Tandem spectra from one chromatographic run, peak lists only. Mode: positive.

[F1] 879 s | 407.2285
# MZ,I
81.0693,1000
95.0857,566
107.0847,500
109.0653,406
123.1158,360
133.1013,313
135.1138,349
137.0969,315
159.1157,347
303.2328,326

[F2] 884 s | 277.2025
# MZ,I
67.0545,195
79.0539,779
81.0694,208
91.0535,165
93.0684,1000
95.0836,143
107.0867,379
109.0982,116
121.1006,352
135.1171,155

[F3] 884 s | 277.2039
# MZ,I
67.0526,188
77.0365,234
79.0545,749
81.0672,248
93.0685,1000
95.0866,209
105.0687,282
107.0856,604
121.1008,268
135.1166,232

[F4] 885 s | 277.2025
# MZ,I
67.0530,153
69.0673,138
79.0535,809
81.0691,191
91.0537,193
93.0690,1000
95.0833,252
107.0855,498
121.0997,325
135.1167,324

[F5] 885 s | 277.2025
# MZ,I
69.0693,194
79.0542,898
81.0694,359
91.0557,274
93.0702,1000
95.0881,255
107.0861,407
109.0995,202
121.0979,231
135.1169,424

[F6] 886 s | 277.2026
# MZ,I
67.0531,226
79.0546,875
81.0697,254
91.0556,135
93.0697,1000
95.0848,258
107.0865,519
109.0998,224
121.1007,326
135.1166,325

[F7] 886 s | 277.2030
# MZ,I
67.0552,106
69.0676,157
79.0542,522
81.0698,252
91.0542,158
93.0688,1000
95.0861,145
105.0706,140
107.0846,397
121.1003,272

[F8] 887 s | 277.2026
# MZ,I
67.0547,196
79.0541,629
81.0693,245
91.0549,161
93.0694,1000
95.0848,159
105.0702,101
107.0847,391
121.1002,194
135.1130,212

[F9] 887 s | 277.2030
# MZ,I
67.0539,174
77.0369,134
79.0536,625
81.0692,206
91.0544,274
93.0696,1000
95.0841,175
107.0849,413
121.1000,330
135.1149,241

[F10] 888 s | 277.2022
# MZ,I
67.0533,169
79.0537,768
81.0690,398
91.0521,184
93.0693,1000
95.0848,337
105.0692,304
107.0847,358
121.1038,261
135.1170,258

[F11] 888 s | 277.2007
# MZ,I
67.0538,226
69.0680,164
79.0537,955
81.0722,188
91.0578,159
93.0690,1000
95.0846,222
107.0845,354
121.1028,259
135.1142,304

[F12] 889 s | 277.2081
# MZ,I
67.0552,141
79.0551,569
81.0684,358
91.0545,254
93.0687,1000
95.0869,178
107.0856,406
119.0821,142
121.1008,312
135.1146,396

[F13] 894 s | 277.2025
# MZ,I
69.0686,157
79.0532,814
81.0691,324
91.0549,311
93.0699,1000
95.0865,202
107.0866,333
119.0830,184
121.0992,471
135.1177,312

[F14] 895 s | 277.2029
# MZ,I
67.0534,179
69.0691,172
79.0538,813
81.0702,331
91.0534,278
93.0698,1000
95.0846,203
107.0840,324
121.0986,318
135.1149,252

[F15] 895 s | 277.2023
# MZ,I
67.0570,130
79.0541,485
81.0697,297
91.0535,243
93.0700,1000
95.0854,203
105.0686,189
107.0847,549
121.1007,356
135.1153,260

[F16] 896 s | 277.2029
# MZ,I
67.0534,164
79.0544,691
81.0713,267
91.0515,179
93.0696,1000
95.0841,255
107.0846,329
109.1019,125
121.1013,269
135.1149,266

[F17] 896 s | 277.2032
# MZ,I
67.0541,143
69.0711,180
79.0529,785
81.0707,342
91.0530,339
93.0699,1000
95.0857,257
107.0846,494
121.1002,343
135.1164,355

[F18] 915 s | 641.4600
# MZ,I
81.0695,90
147.1147,95
161.1315,80
247.1692,92
257.2267,768
258.2345,162
285.2191,137
303.2305,1000
304.2291,232
305.2364,72

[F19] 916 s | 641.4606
# MZ,I
147.1148,77
159.1151,46
161.1329,73
201.1642,55
247.1702,73
257.2256,662
258.2300,157
285.2210,114
303.2310,1000
304.2377,218

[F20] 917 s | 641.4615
# MZ,I
81.0703,55
147.1182,80
159.1149,56
247.1671,66
257.2254,676
258.2289,129
275.2368,58
285.2199,129
303.2319,1000
304.2331,201

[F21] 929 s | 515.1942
# MZ,I
93.0778,55
255.0750,61
283.0595,1000
283.1433,61
284.0591,253
285.0724,170

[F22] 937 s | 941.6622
# MZ,I
471.3474,1000
472.3492,431
473.3478,111
473.4319,45

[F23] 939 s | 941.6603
# MZ,I
471.3439,1000
472.3505,270
472.4790,25
472.5281,22
473.3535,101

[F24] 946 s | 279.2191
# MZ,I
67.0544,732
79.0528,145
81.0700,1000
93.0729,108
95.0846,871
107.0887,79
109.0994,269
131.0822,72
135.1140,84
145.0972,77

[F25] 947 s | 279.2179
# MZ,I
67.0546,470
79.0519,176
81.0695,1000
82.0710,159
93.0677,76
95.0856,759
109.1020,203
121.1012,103
123.1149,76
135.1151,78

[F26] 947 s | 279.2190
# MZ,I
65.0433,101
67.0529,749
79.0517,129
81.0688,806
93.0702,125
95.0850,1000
96.0901,109
109.1024,214
119.0875,102
121.1019,108

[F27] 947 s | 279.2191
# MZ,I
65.0373,51
67.0539,592
79.0533,146
81.0696,1000
82.0714,92
83.0862,81
93.0696,143
95.0843,615
109.1050,188
123.1195,64

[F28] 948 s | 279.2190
# MZ,I
67.0534,923
69.0695,135
79.0534,225
81.0699,1000
95.0855,899
107.0833,139
109.1020,346
121.1010,103
123.1196,172
135.1172,163

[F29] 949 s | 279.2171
# MZ,I
67.0542,595
68.0594,58
79.0538,117
81.0693,1000
93.0704,84
95.0861,709
107.0856,63
109.1001,202
123.1140,99
159.1201,56

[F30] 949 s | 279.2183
# MZ,I
67.0542,841
79.0546,178
81.0704,1000
82.0710,75
93.0705,192
95.0858,747
96.0867,78
107.0875,156
109.1015,333
148.0835,73

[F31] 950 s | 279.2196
# MZ,I
67.0551,758
68.0563,135
79.0541,179
81.0698,1000
93.0711,128
95.0865,805
96.0880,100
109.0999,238
121.0991,116
135.1177,118

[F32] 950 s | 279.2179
# MZ,I
67.0539,1000
71.0483,104
79.0539,158
81.0699,944
93.0678,137
95.0850,766
107.0855,108
109.1011,293
121.0979,111
135.1183,144

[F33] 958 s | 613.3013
# MZ,I
131.0487,1000
132.0534,117
163.0370,417
201.1649,135
257.2235,428
258.2323,145
285.2188,483
286.2210,169
293.0710,127
311.0890,245

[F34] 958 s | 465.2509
# MZ,I
107.0503,101
109.0995,65
135.0404,107
145.0362,74
163.0365,1000
164.0384,143
201.1575,112
257.2258,67
303.2287,102
447.2354,66

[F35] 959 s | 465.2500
# MZ,I
83.0815,93
93.0660,108
107.0576,83
133.1006,81
135.0430,226
145.1057,75
163.0378,1000
164.0451,133
285.2189,96
286.2205,101

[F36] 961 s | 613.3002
# MZ,I
131.0473,1000
132.0492,100
163.0384,532
201.1639,138
257.2283,226
258.2282,134
285.2205,301
293.0692,111
311.0842,243
465.2518,80

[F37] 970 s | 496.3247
# MZ,I
86.1065,80
104.1062,736
184.0718,1000
258.1304,63
313.2768,54
478.3313,56

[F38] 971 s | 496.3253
# MZ,I
86.0999,74
104.1061,703
184.0716,1000
185.0814,50
190.1569,48
210.1514,51
258.1044,60
478.3360,114

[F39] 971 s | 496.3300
# MZ,I
104.1066,574
151.0744,54
184.0721,1000
185.0777,75
236.1478,47
265.1266,44
313.1523,56
409.2095,41
478.3249,100
496.3328,336

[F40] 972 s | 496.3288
# MZ,I
71.0716,59
86.0958,124
104.1060,538
184.0720,1000
251.1988,47
288.2987,58
461.4032,41
496.3337,324

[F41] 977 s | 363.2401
# MZ,I
81.0691,1000
95.0856,561
107.0840,389
109.0640,341
109.1012,281
121.0985,244
123.1163,258
135.1175,273
145.1009,264
147.1157,292

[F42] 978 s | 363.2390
# MZ,I
81.0695,1000
95.0850,737
107.0846,362
109.0637,658
109.0999,302
121.1003,326
135.1165,297
137.0965,396
145.0981,278
161.1318,300

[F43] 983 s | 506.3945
# MZ,I
96.0170,64
233.1524,100
312.1875,55
377.2104,68
506.3981,1000

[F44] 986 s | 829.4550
# MZ,I
257.2192,58
267.2086,107
285.2219,133
286.2194,55
301.2121,117
302.2185,55
303.2312,1000
304.2313,154
405.2222,88
491.2429,108

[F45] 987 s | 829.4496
# MZ,I
259.2114,53
267.2067,127
268.2151,41
285.2241,107
301.2169,107
302.2113,44
303.2322,1000
304.2352,178
320.2252,42
491.2323,48

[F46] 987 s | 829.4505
# MZ,I
135.1147,51
267.2198,71
285.2167,162
301.2167,155
303.2312,1000
304.2362,320
305.2336,55
319.2609,47
405.2202,122
491.2418,62

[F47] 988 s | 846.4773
# MZ,I
285.2055,82
301.2232,138
303.2318,1000
304.2361,153
405.2214,190
491.2373,196
509.2523,96
527.2394,105
829.4647,97
846.4715,82

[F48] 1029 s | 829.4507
# MZ,I
283.2078,141
284.2114,89
285.2221,192
301.2130,727
302.2174,178
303.2322,1000
303.3322,88
304.2408,314
319.2231,95
725.4522,182

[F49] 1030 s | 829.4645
# MZ,I
121.1031,82
283.2189,110
285.2263,90
301.2170,612
302.2183,150
303.2293,1000
304.2314,167
387.2172,93
405.2290,82
407.2399,84

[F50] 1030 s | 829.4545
# MZ,I
267.2116,114
283.2068,118
285.2242,135
301.2161,583
302.2223,95
303.2308,1000
304.2376,192
319.2365,90
405.2194,97
407.2430,87

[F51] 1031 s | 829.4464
# MZ,I
267.2045,78
283.2033,159
285.2194,73
301.2158,908
302.2200,156
303.2315,1000
304.2367,228
387.2216,74
405.2238,125
491.2345,76

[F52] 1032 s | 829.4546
# MZ,I
267.2159,45
283.2018,74
285.2265,65
301.2170,652
302.2149,175
303.2293,1000
304.2351,186
387.2177,65
405.2317,77
407.2380,66

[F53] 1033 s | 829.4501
# MZ,I
283.2074,172
284.2082,79
285.2161,145
301.2158,826
302.2186,170
303.2327,1000
304.2301,195
387.2204,105
407.2442,82
491.2242,97

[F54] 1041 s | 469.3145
# MZ,I
107.0814,552
175.1491,406
205.1567,327
219.1246,388
229.1526,358
233.1520,788
235.1659,491
405.3167,479
423.3195,1000
424.3187,449

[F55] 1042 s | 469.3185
# MZ,I
119.0876,227
189.1682,303
191.1450,248
205.1582,264
217.1535,282
233.1529,313
235.1709,384
253.1958,201
423.3214,1000
424.3292,358

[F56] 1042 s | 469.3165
# MZ,I
189.1621,446
191.1425,155
205.1573,257
217.1587,211
233.1526,459
235.1681,411
405.3062,178
423.3262,1000
424.3379,268
451.3249,159

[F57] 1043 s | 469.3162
# MZ,I
189.1614,341
205.1588,162
207.1722,123
217.1573,219
233.1537,460
235.1684,315
271.2082,113
405.3139,164
423.3236,1000
424.3284,317

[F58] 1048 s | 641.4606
# MZ,I
179.1063,468
193.1219,342
219.1387,173
233.1514,144
247.1688,174
257.2245,1000
258.2307,165
285.2206,432
303.2300,964
304.2354,192

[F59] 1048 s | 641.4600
# MZ,I
179.1065,415
193.1213,292
201.1624,125
219.1380,182
247.1701,282
257.2262,958
258.2282,203
285.2210,333
303.2319,1000
304.2340,208

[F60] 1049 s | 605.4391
# MZ,I
109.1003,221
149.0578,249
179.1057,360
193.1260,279
201.1669,243
219.1384,243
247.1713,251
257.2245,1000
285.2220,636
303.2306,528

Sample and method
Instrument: micrOTOF-Q II
Run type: pooled QC
Data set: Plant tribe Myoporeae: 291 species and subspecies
